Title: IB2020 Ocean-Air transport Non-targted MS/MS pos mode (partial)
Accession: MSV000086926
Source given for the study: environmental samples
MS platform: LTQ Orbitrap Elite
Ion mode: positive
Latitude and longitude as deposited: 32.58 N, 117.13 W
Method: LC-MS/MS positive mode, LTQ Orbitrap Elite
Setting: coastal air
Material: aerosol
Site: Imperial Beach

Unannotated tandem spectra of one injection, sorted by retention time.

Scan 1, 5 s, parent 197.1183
107.0846;9
124.8406;5
127.0730;5
135.1167;23
138.9492;5
151.1105;6
153.0900;7
161.0956;13
170.1090;5
176.8325;5
179.0694;10
179.1064;52
197.1160;100

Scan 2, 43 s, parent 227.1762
100.1116;65
117.1381;2
209.1643;42
227.1749;100

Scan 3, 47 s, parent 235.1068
111.0530;18
113.9631;8
131.9736;10
151.0384;52
154.9902;1
172.9761;1
175.0747;2
189.1263;1
193.0848;1
193.1211;2
211.9300;3
217.0105;1
217.0851;2
217.1210;1
217.1572;1
235.1060;100

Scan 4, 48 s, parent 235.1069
111.0532;16
113.9633;6
131.9739;10
147.1170;1
151.0385;50
154.9906;2
172.9772;1
175.1122;2
175.1478;2
189.1280;2
207.1026;1
211.9311;2
217.0870;1
217.1230;1
217.1590;2
235.1061;100

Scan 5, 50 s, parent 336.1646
86.0962;1
104.1066;28
132.1016;10
178.1074;1
336.1645;100

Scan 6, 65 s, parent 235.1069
111.0532;16
119.0856;1
147.1157;1
151.0386;40
152.0226;1
161.0591;1
175.0749;1
175.0869;1
177.1275;1
179.1064;1
189.0534;1
207.0285;1
217.0133;2
217.0603;1
217.0985;2
217.1209;2
217.1583;1
235.1057;100

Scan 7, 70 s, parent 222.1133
136.0620;1
150.0908;1
151.0612;1
152.0819;1
160.0757;1
160.1117;1
162.0547;1
162.0909;1
164.0691;1
176.0691;2
176.1062;9
178.0496;1
178.0859;1
178.1218;1
180.0660;1
190.0850;1
194.0446;1
194.0813;2
204.0280;2
204.0642;6
204.1010;26
204.1363;2
222.1106;100

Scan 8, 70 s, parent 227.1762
83.0852;2
100.1116;66
117.1381;2
153.0532;1
167.0328;1
181.0484;2
209.0408;3
209.0783;1
209.0940;2
209.1279;2
209.1642;42
227.1747;100

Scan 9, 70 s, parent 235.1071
111.0533;14
133.1007;1
151.0386;41
163.0742;1
175.0746;1
175.0859;1
175.1110;1
175.1474;1
179.1064;1
189.0535;1
189.0908;1
191.0823;1
193.0480;1
193.1210;1
203.0397;1
207.0271;1
207.0643;1
217.0142;3
217.0986;2
217.1221;1
217.1568;1
218.1174;1
235.1059;100

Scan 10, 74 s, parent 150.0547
91.0538;14
119.0852;20
132.0440;100
150.0548;61

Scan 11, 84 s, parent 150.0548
91.0537;12
105.0694;3
119.0851;17
122.0598;2
132.0439;100
150.0548;64

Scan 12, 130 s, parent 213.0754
99.0433;7
107.0481;6
111.0439;8
121.0648;14
123.0795;5
125.0589;8
135.0430;5
139.0749;16
149.0595;16
151.0741;17
151.1218;5
153.0543;36
153.0897;7
153.1013;16
167.0700;100
167.1056;5
167.1171;7
171.0638;7
177.0544;12
177.1017;11
181.0487;6
185.0584;5
185.0947;5
185.1279;5
195.0646;60
195.0993;7
195.1136;18
195.1494;17

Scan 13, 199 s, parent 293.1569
105.0331;3
171.1204;84
172.1238;4
275.1469;5
293.1570;100

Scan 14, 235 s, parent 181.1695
121.0645;1
121.1007;1
135.0802;2
139.0754;1
153.0909;1
163.0751;1
163.1118;1
181.1695;100

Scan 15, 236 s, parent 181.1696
181.0765;34
181.0860;25
181.1694;100

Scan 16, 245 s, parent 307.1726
185.1362;100
186.1395;7
307.1731;80

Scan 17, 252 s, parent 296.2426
137.0593;29
150.0538;26
164.0704;25
174.0916;32
209.0918;27
234.1534;76
236.0959;51
238.1122;54
255.0316;55
264.1245;36
268.0634;40
268.0968;30
273.0407;100
278.1027;31
278.1117;33
278.1362;78
278.1769;59
291.0525;32

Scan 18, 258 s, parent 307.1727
185.1360;100
186.1394;4
307.1736;87

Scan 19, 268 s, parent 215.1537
141.0910;1
159.0805;1
169.1017;1
173.0594;1
173.0961;1
187.0391;1
187.0751;2
187.1113;1
215.1542;100

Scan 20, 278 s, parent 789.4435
789.4422;100
789.6243;3

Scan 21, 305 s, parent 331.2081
151.0386;1
331.2077;100

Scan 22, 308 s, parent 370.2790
81.0702;62
99.0439;38
109.0648;37
114.0666;62
121.0646;53
123.0424;38
126.0552;52
137.0599;64
151.0754;40
165.0532;41
209.0794;40
225.1100;79
251.0887;56
265.1067;37
282.1154;39
293.1373;38
296.1295;38
310.0752;37
310.1085;61
324.0900;74
324.1253;56
326.1389;41
338.0672;53
352.0819;39
352.1175;78
352.1538;100
352.2199;60
360.0002;41

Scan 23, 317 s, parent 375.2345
374.2222;12
375.1406;3
375.2339;100

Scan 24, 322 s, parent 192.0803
160.0754;2
164.0796;2
169.0643;15
192.0807;100

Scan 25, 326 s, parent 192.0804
160.0753;4
164.1060;1
169.0645;17
192.0808;100

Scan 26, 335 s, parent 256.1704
167.0852;100
238.0844;3
256.1668;21

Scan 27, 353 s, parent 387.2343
387.2348;100

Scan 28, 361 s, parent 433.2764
432.2638;31
433.1830;4
433.2758;100

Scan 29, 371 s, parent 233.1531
105.0695;2
119.0851;8
131.0851;2
133.1010;4
145.1008;4
159.0801;3
159.1164;4
163.1117;3
171.1163;6
173.0588;2
173.0959;6
173.1321;26
175.1113;13
177.0905;3
179.1190;2
187.0753;2
187.1113;5
187.1475;6
191.0697;3
191.1063;7
191.1424;3
197.1319;7
205.0853;4
205.1213;4
215.0695;4
215.1060;7
215.1424;14
233.1499;100

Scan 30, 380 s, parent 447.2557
401.2494;2
403.2065;1
447.2515;100

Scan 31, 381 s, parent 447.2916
401.2502;1
447.2979;100

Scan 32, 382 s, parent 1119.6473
74.9364;3
78.9641;4
79.0179;3
149.8842;3
456.3171;4
489.9278;4
493.2590;12
500.6086;4
551.3026;31
562.9589;4
591.3352;17
592.3314;5
609.3423;31
610.3506;6
649.3704;5
667.3787;7
713.9411;6
747.4161;4
797.9856;4
923.2288;4
1070.7759;4
1078.2976;4
1112.5507;4
1112.7448;4
1119.6439;100

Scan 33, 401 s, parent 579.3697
578.3577;13
579.3694;100

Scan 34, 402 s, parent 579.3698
186.2161;1
579.3690;100

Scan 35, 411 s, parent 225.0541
137.0956;1
151.0749;1
151.1115;1
161.1320;1
165.0910;1
165.1266;1
179.1061;1
183.1854;1
197.0595;1
197.0969;1
197.1320;1
205.0642;1
207.0428;1
207.1011;1
207.1373;1
219.0802;1
225.0535;100

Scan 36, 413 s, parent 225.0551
169.0643;10
169.0997;15
177.0689;14
179.0847;12
183.1163;13
183.1851;100
197.0589;26
197.0956;42
197.1317;19
200.0617;12
201.0688;14
205.0645;66
207.0800;12
207.1154;11
207.1369;16
210.0663;13
213.0689;13
219.0803;95

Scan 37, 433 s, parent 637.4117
636.4004;11
637.4118;100

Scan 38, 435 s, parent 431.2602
431.2601;100

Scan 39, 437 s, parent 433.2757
432.2641;19
433.2752;100

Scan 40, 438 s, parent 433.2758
432.2639;55
433.2745;100

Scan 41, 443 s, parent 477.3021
476.2896;15
477.3012;100

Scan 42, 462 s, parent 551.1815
123.0412;25
139.0738;24
149.0949;28
179.0676;22
181.0827;26
193.0819;42
209.0770;40
223.0923;22
233.1134;22
235.1291;24
237.1086;34
249.1098;26
251.0856;23
251.1235;34
263.1223;24
265.1038;26
277.1388;25
287.0865;100
293.1353;28
295.1112;25
307.1499;27
309.1655;25
321.1642;34
323.1438;24
333.1644;30
365.1530;23
379.1714;23
533.2871;24

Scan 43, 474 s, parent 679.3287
50.9663;29
63.0554;34
73.0269;32
81.0700;33
96.9144;35
114.0229;34
126.8809;33
149.1324;42
155.1063;58
167.1058;58
201.9410;34
261.1478;39
335.1468;43
351.1396;33
423.9096;41
466.7724;36
559.3753;55
607.3579;100

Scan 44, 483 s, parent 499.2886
59.0496;46
73.0648;62
87.0803;60
97.0642;44
101.0591;96
109.1005;55
115.0750;100
117.0905;73
123.0414;73
125.0959;40
131.1063;42
133.1006;42
137.0578;48
139.0736;54
151.0735;52
181.0830;66
195.0991;69
197.0779;66
223.0929;45
229.1404;42
237.1101;50
253.1407;66
255.1210;89
271.1515;50
341.1306;40
463.2229;45
479.9944;41
481.2455;58

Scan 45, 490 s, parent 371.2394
109.1007;1
371.2404;100

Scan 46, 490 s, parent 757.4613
56.0120;1
58.0809;1
89.0323;1
133.0338;1
144.0782;1
164.9186;1
191.1220;1
235.7522;1
239.0650;1
287.3264;1
293.0627;1
300.9897;1
323.8893;1
486.5002;1
550.1686;1
661.4161;2
665.7047;1
666.5380;1
676.7688;2
679.4279;7
697.4391;17
730.7174;1
739.4523;9
757.4604;100

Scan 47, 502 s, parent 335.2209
89.0592;1
95.0851;1
107.0853;1
109.1007;2
121.1007;1
123.0803;1
123.1163;1
125.0965;1
133.1006;1
135.0805;1
137.0961;1
145.1006;1
149.0961;1
167.1060;1
199.1473;1
201.1633;5
219.1373;1
247.1680;1
253.1934;1
271.2053;2
275.1655;1
289.1807;1
289.2162;1
299.2002;1
317.1753;1
317.2107;4
317.2475;1
335.2175;100

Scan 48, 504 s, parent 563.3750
562.3646;10
563.3750;100

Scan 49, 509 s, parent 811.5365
811.5354;100
811.6624;3
811.7236;3

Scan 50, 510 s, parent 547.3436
547.3435;100

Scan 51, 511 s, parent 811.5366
76.9716;1
811.5358;100
